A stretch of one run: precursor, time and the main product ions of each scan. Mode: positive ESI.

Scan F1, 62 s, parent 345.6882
top: 84.073,86.091,110.065,129.098
high: 84.036,85.021,88.032,116.067,134.040,227.113
mid: 118.083,249.071,340.197,344.182

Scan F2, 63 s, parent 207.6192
top: 84.036,130.046
high: 86.090,143.114
mid: 102.045,115.081,147.072,166.117,171.107
low: 101.067

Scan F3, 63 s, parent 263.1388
top: 263.138
high: 86.089,157.128
mid: 120.074,147.112,185.123,244.164
low: 84.038,84.073,129.096,150.050,157.092,166.083,246.169

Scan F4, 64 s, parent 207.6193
top: 84.037,130.045,143.114
high: 86.090,115.082,171.110
mid: 131.048,138.124,147.073,166.119,176.104,199.104
low: 189.072

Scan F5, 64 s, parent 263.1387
top: 263.138
high: 86.090,157.131
mid: 129.097,244.165
low: 84.036,87.095,110.065,147.108,156.073,166.083,171.111,185.126,245.090

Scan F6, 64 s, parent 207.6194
top: 84.037,130.045
high: 86.090,143.113
mid: 87.091,115.080,144.119,147.076,148.055,166.118,171.109
low: 101.064,154.083,189.074

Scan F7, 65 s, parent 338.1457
top: 84.037,102.049,130.044,148.057,245.077
high: 181.058,199.070,217.080,227.064,235.091
mid: 157.094,185.089,298.140,311.127

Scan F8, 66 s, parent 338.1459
top: 84.037,102.049,130.045,148.056,245.075
high: 181.058,185.091,199.069,217.081,227.064
mid: 157.096,167.078,235.092,298.137

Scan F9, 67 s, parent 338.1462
top: 84.037,102.049,130.046,148.057,199.070,245.075
high: 157.093,181.058,217.080,227.064
mid: 167.077,185.089,235.090,298.141

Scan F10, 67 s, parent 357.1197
top: 348.114
high: 84.038,86.088,102.046,116.065,129.097,244.131,293.100
mid: 84.077,110.063,143.077,155.082,171.054,187.106

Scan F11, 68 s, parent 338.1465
top: 84.037,102.048,130.045,148.057,217.081,245.076
high: 157.093,181.058,199.068,227.064
mid: 116.067,166.086,298.139,326.132

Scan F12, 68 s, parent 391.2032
top: 230.138,244.127,355.185,391.199
high: 130.047,217.131,245.130,307.166,343.123,373.202
mid: 116.066,120.075,147.075,309.184

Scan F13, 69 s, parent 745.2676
top: 608.200,647.290,745.266
high: 171.072,199.069,328.115,397.135,415.147,426.091,495.113,510.221,513.126,528.227,626.206

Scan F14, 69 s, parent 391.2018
top: 230.137,244.126,343.117,355.185,391.201
high: 120.077,130.044,147.073,181.048,245.125,249.177,307.167,373.196
mid: 129.094

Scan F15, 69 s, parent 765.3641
top: 765.365
high: 203.100
mid: 140.065,171.071,181.058,185.091,216.097,231.099,240.099,285.123,448.245,533.220,646.303,762.362

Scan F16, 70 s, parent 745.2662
top: 328.113,608.198,626.206,647.290,745.266
high: 171.074,199.069,397.137,415.146,426.091,510.219,513.124,528.233,609.202

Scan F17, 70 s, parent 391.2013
top: 230.136,244.126,343.124,355.187,391.200
high: 86.089,110.065,120.079,129.095,181.045,245.126,307.162,309.180,373.200

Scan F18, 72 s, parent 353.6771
top: 127.082,175.087,260.196
high: 86.090,104.047,120.077,147.109,203.083
mid: 84.073,130.083,159.072,166.084,245.077,281.113

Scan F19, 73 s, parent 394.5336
top: 84.037,110.066,148.057
high: 84.073,102.049,130.044,178.131,223.153,251.149,361.200,376.190
mid: 86.089,129.096,235.093

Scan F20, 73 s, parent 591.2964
top: 591.295
high: 223.154,332.145
mid: 110.065,129.098,157.092,178.131,235.090,251.150,333.152,474.253,474.754,517.764,582.294

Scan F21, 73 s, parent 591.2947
top: 591.296
high: 110.066,223.154,332.145
mid: 129.099,178.131,235.090,251.151,361.200,474.255,517.771
low: 333.150,424.723,582.284

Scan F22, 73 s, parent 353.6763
top: 120.075,127.082,175.087
high: 84.074,86.090,104.045,129.097,130.081,147.109,159.071,187.068,227.065,235.107,260.198

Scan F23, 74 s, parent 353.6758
top: 120.075,235.107
high: 84.072,86.089,104.046,110.066,127.080,130.080,175.087,187.104
mid: 166.080,187.070,239.102,263.098

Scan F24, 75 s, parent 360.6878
top: 110.064,116.064,360.688
high: 84.036,84.072,86.088,129.097,289.158
mid: 157.133,171.078,176.117,189.110,226.117,303.162

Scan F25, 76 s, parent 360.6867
top: 110.065,116.065,360.686
high: 84.071,86.090,129.096,289.155
mid: 84.035,117.067,152.076,156.070,176.112,226.116,227.103

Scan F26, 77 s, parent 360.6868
top: 110.065,116.065,360.689
high: 86.090,129.096,289.157
mid: 84.038,84.072,118.079,130.045,176.116,213.158,226.118,251.155

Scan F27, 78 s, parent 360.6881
top: 110.065,116.065,360.688
high: 84.037,84.074,86.088,129.096,289.158
mid: 118.081,176.115,181.059,226.111,303.158,355.161

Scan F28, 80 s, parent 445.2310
top: 245.113
mid: 86.089,147.073,173.125,201.122,244.129,246.116,263.105
low: 130.046,217.115,445.232

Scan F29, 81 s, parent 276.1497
top: 110.066,116.065
high: 86.089,155.090,266.125
mid: 84.038,111.069,117.069,120.075,121.032,176.080,205.092,233.145,249.101

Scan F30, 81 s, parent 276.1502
top: 86.089,110.066,116.066
high: 155.088,266.123
mid: 84.038,111.067,117.068,146.062,176.080,188.070,205.095,221.102,249.095

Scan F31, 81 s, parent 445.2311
top: 245.112
mid: 84.038,86.089,130.045,147.071,173.126,201.121,229.118,229.154,244.125,246.116,263.104,445.236

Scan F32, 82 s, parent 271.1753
top: 86.089
high: 186.122
mid: 84.071,87.092,110.067,112.071,127.080,155.080,158.088,171.111,174.113,175.116,242.194
low: 142.097

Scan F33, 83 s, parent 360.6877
top: 110.065,116.065,129.098,360.688
high: 84.074,289.157
mid: 83.051,84.038,86.089,176.115,181.058,226.117,253.129,303.154

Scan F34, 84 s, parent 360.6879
top: 116.065,360.688
high: 84.073,110.066,129.098,289.157
mid: 84.037,86.088,156.074,176.114,226.117,239.144,303.157
low: 88.033

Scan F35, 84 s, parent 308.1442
top: 84.073,104.047,129.096,240.132,284.142
high: 84.037,150.055,209.090,275.139
mid: 86.088,102.050,195.110,222.124,247.114

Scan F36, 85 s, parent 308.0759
top: 129.068
high: 84.018,84.056,104.024,150.021,222.073,240.080,275.078,284.081
mid: 116.042,139.051,195.071,205.051,209.045

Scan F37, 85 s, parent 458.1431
top: 203.056,217.069
high: 84.055,86.071,129.068
mid: 116.038,131.084,215.091,218.072,229.103,242.094,244.074,341.179,456.219

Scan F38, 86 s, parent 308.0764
top: 84.018,84.055,104.024,129.069,240.080,284.080
high: 102.026,181.055,205.050,222.074
mid: 130.014,150.024,199.061,275.071

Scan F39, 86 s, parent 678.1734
top: 235.030,678.172
high: 190.017,244.075,304.036,322.043
mid: 147.040,165.038,189.034,217.023,294.055,305.041,417.097,435.105

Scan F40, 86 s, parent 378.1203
top: 116.040,136.041,235.092
high: 263.081
mid: 110.042,137.044,236.094

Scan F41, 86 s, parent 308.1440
top: 84.074,104.047,129.097,240.132,275.135,284.142
high: 84.037,150.054,209.090,211.115,222.122
mid: 133.026,205.096,247.110

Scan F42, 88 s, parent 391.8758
top: 84.073,86.089,217.117,244.128
high: 84.037,120.061,120.075,129.097,147.071,171.109,230.135,271.185
mid: 102.049,219.134

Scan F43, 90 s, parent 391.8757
top: 84.074,86.088,244.128
high: 84.037,129.097,147.072,197.126,217.121
mid: 102.049,130.044,219.132,230.137,245.130,385.867

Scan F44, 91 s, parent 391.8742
top: 84.074,86.088,129.096,197.127,244.128
high: 120.058,120.075,130.046,147.071,198.124,199.104,217.124,245.132
mid: 230.137

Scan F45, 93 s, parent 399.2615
top: 187.106
high: 86.090
mid: 185.161,188.107,213.155,217.114,229.155
low: 110.066

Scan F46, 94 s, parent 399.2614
top: 187.105
mid: 86.088,185.163,188.106,213.155,217.116,265.331
low: 87.092,107.044,136.072,147.072,213.117

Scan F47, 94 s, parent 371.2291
top: 129.097,240.130,371.231
high: 84.073,155.077
mid: 84.039,86.090,127.078,156.072,226.150,229.155,255.145,258.146,259.151

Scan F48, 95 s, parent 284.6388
top: 110.065
high: 126.050,137.071,144.064,227.114
mid: 86.090,98.052,138.063,165.061,166.057,193.058,208.106,251.148,253.131

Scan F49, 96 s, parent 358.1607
top: 86.089,134.040,197.126
high: 84.036,110.065,116.065
mid: 88.031,116.029,129.097,135.044,157.129,171.110,225.120,289.157

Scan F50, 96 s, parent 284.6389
top: 110.065
high: 98.053,126.049,227.111
mid: 86.088,90.047,93.036,116.061,137.065,143.112,144.059,165.062,166.061,251.145

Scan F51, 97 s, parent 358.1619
top: 134.040,197.127
high: 86.089,225.122
mid: 84.037,88.032,110.065,116.029,116.065,198.130,247.129
low: 84.073,135.043,157.131

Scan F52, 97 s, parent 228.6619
top: 84.073,116.066,129.097
high: 86.088
mid: 85.078,101.099,130.098,138.123,181.094,183.147,197.165,200.189,211.146
low: 198.159

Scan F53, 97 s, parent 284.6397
top: 86.088,110.065,126.046
high: 84.038,98.051,118.080,137.065,144.060,227.118,253.134
mid: 93.037,165.064,172.112,229.085

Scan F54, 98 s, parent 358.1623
top: 134.040,197.126
high: 86.089,225.122
mid: 84.037,88.032,110.066,116.029,116.064,129.098,198.131,247.129
low: 289.158

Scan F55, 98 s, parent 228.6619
top: 84.074,116.065,129.097
high: 197.163
mid: 85.079,86.090,101.102,143.068,183.147,184.148,193.132,211.142
low: 118.082,130.105

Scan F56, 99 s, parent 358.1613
top: 134.040,197.126
high: 86.089,225.122
mid: 84.037,88.033,110.065,116.029,116.066,129.098,198.132,289.158
low: 141.061,247.126

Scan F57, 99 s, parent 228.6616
top: 84.074,116.065,129.097
high: 86.089,197.161
mid: 117.071,130.097,158.093,183.147,184.127,184.153,200.174,211.153,226.952

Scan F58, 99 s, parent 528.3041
top: 183.147,217.116,312.191,318.164,528.306
high: 211.143
mid: 86.089,218.122,244.124,300.156,313.194,319.171,341.224,510.293

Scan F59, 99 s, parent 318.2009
top: 173.125
high: 86.089,136.070,142.083,148.057,171.144,201.120,286.167
mid: 129.097,130.046,171.096,199.112,227.099,244.128

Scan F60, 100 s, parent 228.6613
top: 84.073,116.065,129.096
high: 86.090
mid: 101.102,117.065,138.123,158.093,183.143,197.163,200.171,211.143

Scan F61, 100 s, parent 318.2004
top: 136.071,173.125
high: 86.089,102.049,129.097,130.044,142.081,148.056,201.121,244.127,286.163
mid: 171.094,171.145,227.102

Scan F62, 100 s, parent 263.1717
top: 86.089,116.065,120.075,157.129
high: 244.164
mid: 98.054,107.042,108.049,129.100,136.076,147.109,148.120,158.133,185.127

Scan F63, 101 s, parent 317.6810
top: 129.097,136.070,173.124
high: 84.037,84.073,86.088,130.045,148.056,244.127
mid: 91.046,119.044,142.080,201.120,227.100

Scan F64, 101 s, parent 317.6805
top: 136.071,244.127
high: 129.096,147.072,173.125,227.102,292.164
mid: 84.037,84.073,102.048,119.044,130.045,148.057,286.165

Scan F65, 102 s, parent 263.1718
top: 86.089,120.075
high: 84.073,116.064,157.128,244.161
mid: 102.050,110.064,121.080,147.108,166.085,171.113,185.114,245.161

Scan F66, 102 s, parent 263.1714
top: 86.088,116.066,120.075,244.167
high: 129.097,147.107,157.124,171.109
mid: 84.037,84.073,166.058,185.127,234.124,235.075

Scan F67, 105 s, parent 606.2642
top: 231.097,245.075,346.124,376.169,475.167,606.266
high: 102.049,140.066,203.101,217.080,261.143,358.161,447.175,476.176

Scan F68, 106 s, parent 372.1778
top: 86.088,148.056,197.125
high: 102.049,147.072,261.145
mid: 84.037,110.059,129.062,149.063,169.135,199.183,226.151,227.172

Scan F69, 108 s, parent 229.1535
top: 229.155
mid: 118.084,125.054,181.103,188.064,197.039,212.036
low: 84.072,125.065,138.039,156.970,158.027,183.125,201.972

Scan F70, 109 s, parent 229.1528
top: 229.153
high: 181.091,212.034
mid: 84.073,100.984,125.065,128.947,149.116,153.087,187.058,196.050,204.984,211.103,216.091

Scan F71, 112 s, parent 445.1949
top: 102.048,130.046,147.073
high: 84.037,258.105
mid: 110.065,129.097,142.079,213.121,227.100,241.080,299.122,344.187,443.252

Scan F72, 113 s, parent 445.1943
top: 102.049,147.073
high: 130.046,241.081,299.124
mid: 84.035,142.081,173.126,183.109,197.121,213.116,229.128,258.109,443.252

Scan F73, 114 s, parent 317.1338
top: 142.083,148.056
high: 86.089,102.049,116.063,130.045,198.128,286.167
mid: 84.036,84.074,143.112,197.124,201.122,244.161

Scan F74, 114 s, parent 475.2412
top: 344.150,475.243
high: 84.036,86.090,102.049,201.114,215.100,229.099,231.097,243.131,245.073,343.194,376.171
mid: 217.081

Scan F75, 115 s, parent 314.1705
top: 197.126
high: 86.088,90.048,148.054
mid: 84.035,102.049,116.064,129.062,130.046,142.082,173.126,198.128,225.123,275.090

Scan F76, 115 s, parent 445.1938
top: 84.037,147.072
high: 102.049,130.046,229.154,258.108
mid: 86.089,101.067,103.050,142.081,247.133,276.128,299.122,443.250

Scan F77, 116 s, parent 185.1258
top: 86.089,185.126
high: 157.132
mid: 98.967,112.109,133.973,140.105,148.976
low: 87.093,95.990,105.029,114.085,116.947,167.120

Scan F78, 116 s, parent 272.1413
top: 84.038,86.089,143.111
high: 102.049,115.078,130.046,226.118,235.066,241.084,259.071
mid: 139.996,144.109,169.071,185.002

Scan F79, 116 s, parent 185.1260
top: 185.124
high: 86.089
mid: 112.105,114.089,140.101,157.130,173.046
low: 84.069,98.054,141.104,143.075,145.052,158.134,159.970

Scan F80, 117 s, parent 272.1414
top: 84.038,86.088,115.082,130.044,148.058,241.077
high: 101.064,102.050,143.113,163.037,167.078,226.116,235.062,259.065

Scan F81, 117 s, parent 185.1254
top: 86.089,185.127
mid: 87.092,112.106,140.104,157.133
low: 84.036,86.936,108.084,113.108,113.959,128.053,132.975,148.956

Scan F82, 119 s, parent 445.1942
top: 102.048,147.072,245.113
high: 84.036,86.088,130.045,201.122,219.133,229.117,258.108,299.121
mid: 142.082,229.151,241.082

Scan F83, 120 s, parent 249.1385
top: 127.082,155.078,213.086
mid: 84.073,86.091,87.046,88.033,128.083,133.057,151.085,152.106,227.044,240.175,241.174

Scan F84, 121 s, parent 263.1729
top: 86.089,116.064,120.076,157.129,244.163
mid: 87.092,98.054,129.096,130.082,147.114,158.134,167.116,185.125,245.167

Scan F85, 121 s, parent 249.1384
top: 155.078
high: 127.080,213.084
mid: 86.089,87.049,88.030,128.086,133.058,138.116,169.113,230.112,240.170
low: 123.071,234.091

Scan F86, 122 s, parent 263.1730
top: 86.090,116.065,120.075,157.129
high: 244.166
mid: 84.038,98.049,121.079,129.097,147.120,158.139,171.111,185.128,245.165

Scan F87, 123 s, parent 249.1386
top: 127.081,155.078
high: 213.082,240.168
mid: 84.079,86.088,88.033,98.998,133.056,156.079,183.143,213.112,230.113,241.170

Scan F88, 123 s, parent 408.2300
top: 213.121
high: 129.097
mid: 102.049,116.067,201.120,214.126,217.113,229.118
low: 84.037,84.073,171.148,242.186,345.216

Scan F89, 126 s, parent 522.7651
top: 86.089,332.146
high: 148.056,242.149,522.766
mid: 84.073,129.097,131.113,185.090,235.091,333.149,356.188,391.723,472.242

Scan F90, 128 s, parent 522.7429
top: 86.085,332.131
high: 148.050,522.743
mid: 84.070,129.092,131.108,185.082,235.082,242.137,314.120,333.134,356.171,472.221

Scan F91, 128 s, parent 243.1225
top: 84.033,86.086,132.092,197.118
high: 243.122
mid: 120.071,129.057,198.121,225.115

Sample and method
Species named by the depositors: Homo sapiens
Instrument: maXis
Material: culture supernatant
Setting: aerobic
Extract: SPE, 100% methanol elution
Medium: tryptic soy broth
Strain: Staphylococcus epidermidis NIHLM008
Method: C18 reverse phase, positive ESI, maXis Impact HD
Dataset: HMP cultures full set
Tags: bacteria, cultures, gut
